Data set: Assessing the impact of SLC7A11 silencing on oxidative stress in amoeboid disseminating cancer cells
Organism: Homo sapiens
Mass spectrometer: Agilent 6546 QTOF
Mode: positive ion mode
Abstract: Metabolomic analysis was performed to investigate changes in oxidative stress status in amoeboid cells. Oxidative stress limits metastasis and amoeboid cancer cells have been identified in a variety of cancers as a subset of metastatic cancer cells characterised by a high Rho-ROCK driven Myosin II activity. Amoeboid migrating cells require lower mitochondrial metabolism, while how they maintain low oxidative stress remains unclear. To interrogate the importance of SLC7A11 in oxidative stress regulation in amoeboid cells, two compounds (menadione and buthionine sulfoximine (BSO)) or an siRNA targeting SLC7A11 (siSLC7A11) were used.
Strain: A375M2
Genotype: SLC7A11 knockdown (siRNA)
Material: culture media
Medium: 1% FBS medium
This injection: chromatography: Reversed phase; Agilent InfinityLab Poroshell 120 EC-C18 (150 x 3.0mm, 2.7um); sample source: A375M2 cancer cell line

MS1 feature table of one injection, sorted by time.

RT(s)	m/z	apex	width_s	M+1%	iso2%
168	324.867	1.4e4	14	-	-
168	317.877	6.2e3	13	-	-
168	186.086	6.0e3	9	-	-
168	254.896	5.8e3	13	-	-
168	255.859	5.4e3	10	-	-
169	328.896	3.5e4	9	21	22
169	218.909	2.3e4	12	-	-
169	312.918	1.2e4	9	-	-
169	564.774	9.4e3	10	49	32
169	251.900	9.1e3	10	46	-
169	144.909	8.8e3	11	-	-
169	426.898	7.3e3	7	-	-
169	112.921	6.9e3	12	-	-
169	548.797	6.9e3	8	-	-
169	694.732	6.6e3	10	40	40
169	127.909	6.5e3	11	-	-
169	480.822	6.1e3	12	-	-
169	377.827	5.9e3	11	-	-
169	260.389	5.7e3	12	-	-
169	398.903	5.6e3	6	-	-
169	436.816	5.5e3	11	-	-
170	246.118	3.6e4	10	11	-
170	170.927	2.8e4	10	-	-
170	442.876	2.2e4	8	33	33
170	138.972	2.2e4	9	-	-
170	110.959	1.7e4	10	-	-
170	109.962	1.2e4	9	-	-
170	588.810	1.2e4	9	34	-
170	260.887	9.5e3	10	-	-
170	316.878	9.3e3	10	49	-
170	186.921	9.2e3	10	-	-
170	267.915	7.8e3	12	-	-
170	580.752	7.6e3	12	-	-
170	389.845	7.4e3	10	40	-
170	435.818	7.2e3	11	-	-
170	268.911	7.2e3	11	-	-
170	238.918	6.4e3	10	-	-
170	414.880	6.4e3	7	45	-
170	158.927	6.3e3	15	-	-
171	458.853	3.7e4	8	21	18
171	184.959	2.7e4	9	23	11
171	266.914	2.3e4	12	-	-
171	474.830	2.1e4	9	-	-
171	154.949	1.9e4	10	15	16
171	204.097	1.4e4	10	-	-
171	572.832	1.1e4	8	40	47
171	202.931	7.5e3	11	-	-
171	325.866	6.6e3	12	-	-
171	556.855	6.2e3	6	54	65
171	352.898	6.1e3	8	-	-
171	284.924	5.6e3	10	-	-
171	300.902	5.4e3	9	-	-
172	183.962	3.3e4	9	-	-
172	582.270	1.4e4	11	-	-
172	407.186	6.9e3	21	-	-
173	299.038	2.8e4	4	-	-
173	600.280	1.7e4	10	-	-
173	185.058	1.4e4	4	-	-
174	204.895	2.7e4	4	-	-
174	334.853	2.6e4	6	-	-
174	350.830	2.3e4	4	-	-
174	176.883	2.0e4	4	-	-
174	160.905	1.3e4	4	-	-
174	130.085	1.2e4	5	-	-
174	318.874	1.2e4	4	-	-
174	188.917	7.5e3	12	-	-
174	448.831	7.5e3	5	-	-
174	170.944	7.4e3	9	-	-
174	464.810	7.3e3	4	-	-
174	480.786	6.3e3	5	-	-
174	336.849	5.8e3	4	-	-
175	136.921	1.0e4	4	-	-
176	300.833	2.3e4	3	-	-
176	368.820	1.6e4	4	-	-
176	226.889	1.2e4	4	-	-
176	147.112	7.3e3	6	-	-
176	294.877	6.3e3	5	-	-
176	352.842	6.2e3	4	-	-
177	306.850	2.4e4	4	-	-
177	378.829	6.4e3	5	-	-
178	406.827	6.1e3	3	-	-
178	258.880	5.7e3	7	-	-
178	400.811	5.4e3	4	-	-
179	264.897	1.1e4	4	-	-
179	286.879	1.1e4	4	-	-
179	326.867	7.6e3	4	-	-
179	348.849	7.2e3	4	-	-
180	220.933	6.3e3	5	-	-
180	158.963	6.1e3	5	-	-
181	582.269	3.5e4	4	29	-
181	226.950	1.9e4	4	-	-
181	186.911	1.8e4	4	-	-
181	164.929	1.6e4	6	-	-
181	288.920	1.1e4	4	-	-
181	207.049	5.6e3	8	-	-
182	216.921	8.4e3	4	-	-
188	614.295	1.0e4	6	32	-
188	189.158	6.2e3	6	-	-
189	200.039	1.1e4	5	-	-
190	280.090	2.5e4	4	11	-
190	359.089	1.5e4	4	-	-
190	221.017	1.1e4	4	-	-
190	207.013	9.9e3	4	-	-
191	164.028	3.1e4	4	-	-
191	283.068	3.1e4	4	8	6
191	197.100	9.3e3	5	-	-
191	104.991	6.3e3	4	-	-
192	175.118	1.8e4	7	-	-
192	169.057	9.9e3	13	-	-
192	219.025	8.9e3	21	-	-
192	130.097	6.8e3	7	-	-
194	261.086	1.6e4	9	15	-
195	383.114	3.6e4	13	16	6
197	205.067	1.9e4	8	-	-
198	140.067	1.8e4	5	10	-
198	214.005	7.1e3	13	-	-
200	707.261	1.9e4	6	30	12
200	510.195	1.7e4	6	30	9
200	729.241	7.1e3	6	42	24
202	137.070	2.1e4	7	7	-
203	102.091	1.3e4	8	-	-
203	103.038	1.1e4	6	-	-
204	265.110	2.0e4	7	18	-
204	112.021	1.3e4	8	-	-
204	203.014	1.2e4	5	-	-
204	224.083	5.8e3	7	-	-
204	803.261	5.7e3	7	40	61
205	126.036	1.5e4	8	-	-
205	328.042	1.2e4	6	20	-
205	306.060	1.1e4	6	12	-
205	423.061	6.5e3	8	-	-
206	256.819	7.2e3	17	-	-
206	381.077	5.5e3	12	-	-
206	312.951	5.4e3	12	-	-
207	129.065	1.1e4	5	-	-
207	164.028	8.0e3	12	-	-
208	176.091	2.5e4	13	10	-
208	789.266	2.0e4	6	37	16
208	825.243	9.0e3	7	32	51
209	263.145	2.9e4	15	10	-
209	570.219	2.7e4	6	23	10
209	136.047	2.6e4	7	7	-
209	164.929	7.6e3	13	-	-
210	154.058	3.4e4	4	-	-
210	160.033	2.6e4	4	-	-
210	138.052	1.8e4	5	-	-
210	170.031	9.0e3	4	-	-
210	176.039	7.2e3	4	-	-
211	342.063	3.3e4	4	15	-
211	320.081	2.3e4	4	-	-
211	169.057	1.1e4	5	-	-
211	244.077	8.3e3	6	-	-
211	400.020	7.0e3	4	-	-
211	168.065	6.6e3	5	-	-
212	468.047	1.6e4	4	-	-
212	147.075	1.0e4	6	-	-
212	276.117	9.4e3	6	-	-
212	335.093	6.3e3	6	-	-
212	101.070	5.6e3	4	-	-
213	352.061	3.1e4	4	-	-
213	141.065	2.9e4	4	-	-
213	144.101	2.0e4	4	-	-
213	543.128	7.7e3	5	-	-
213	122.026	7.1e3	4	-	-
213	264.053	6.6e3	7	-	-
213	123.055	6.3e3	3	-	-
213	380.115	5.5e3	4	-	-
213	367.064	5.5e3	5	-	-
214	366.085	3.7e4	3	-	-
214	643.143	2.8e4	3	-	-
214	167.092	2.7e4	3	-	-
214	229.117	2.5e4	3	-	-
214	657.112	2.5e4	3	-	-
214	112.050	2.2e4	4	-	-
214	512.103	2.1e4	3	-	-
214	170.117	1.3e4	3	-	-
214	156.076	1.2e4	4	-	-
214	640.144	1.2e4	3	-	-
214	118.031	1.1e4	4	-	-
214	308.082	1.1e4	4	-	-
214	139.097	1.1e4	3	-	-
214	233.152	9.0e3	4	-	-
214	132.065	8.6e3	6	-	-
214	158.117	8.5e3	11	-	-
214	440.138	8.3e3	5	-	-
214	101.016	8.2e3	5	-	-
214	568.181	7.8e3	5	-	-
214	160.132	6.8e3	4	-	-
214	153.065	5.5e3	11	-	-
214	156.064	5.4e3	10	-	-
214	100.075	5.4e3	6	-	-
215	231.042	2.9e4	8	-	-
215	130.085	2.7e4	8	-	-
215	206.051	2.1e4	4	-	-
215	472.111	2.0e4	8	-	-
215	165.025	2.0e4	8	-	-
215	102.054	1.8e4	10	-	-
215	142.031	1.8e4	8	-	-
215	679.188	1.5e4	8	-	-
215	248.061	1.5e4	8	-	-
